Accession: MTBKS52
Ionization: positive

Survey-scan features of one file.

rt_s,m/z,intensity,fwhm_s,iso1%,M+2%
1008,341.268,2.1e1,5,-,-
1009,593.579,4.1e1,3,-,-
1009,537.514,2.7e1,5,-,-
1009,615.556,2.1e1,5,-,-
1009,498.494,2.0e1,7,-,-
1009,634.630,5.6e1,6,-,-
1009,620.613,5.3e1,3,-,-
1009,630.585,3.7e1,9,-,-
1009,445.312,3.1e1,11,-,-
1009,661.644,2.0e1,10,-,-
1009,666.676,2.0e1,5,-,-
1009,533.479,1.5e1,5,-,-
1010,568.574,5.0e1,11,-,-
1010,529.427,1.9e1,4,-,-
1010,609.614,3.6e1,3,-,-
1010,250.176,1.7e1,3,-,-
1011,604.573,5.5e1,6,-,-
1011,552.541,4.4e1,9,-,-
1011,616.570,3.6e1,7,-,-
1011,644.600,3.3e1,11,-,-
1011,664.464,2.3e1,3,-,-
1011,684.636,2.0e1,5,-,-
1011,102.087,1.8e1,8,-,-
1011,556.461,1.5e1,4,-,-
1011,648.647,4.4e1,4,-,-
1011,630.595,3.4e1,3,-,-
1011,593.589,3.1e1,4,-,-
1011,537.526,2.9e1,6,-,-
1011,619.591,2.9e1,7,-,-
1011,558.497,2.2e1,4,-,-
1012,558.090,6.4e1,5,-,-
1012,520.138,5.8e1,5,-,-
1012,646.620,4.3e1,6,-,-
1012,521.131,3.8e1,3,-,-
1012,473.357,2.7e1,5,-,-
1012,581.582,2.7e1,4,-,-
1012,560.095,2.6e1,6,-,-
1012,504.101,1.9e1,4,-,-
1012,524.512,3.7e1,8,-,-
1012,588.542,3.5e1,6,-,-
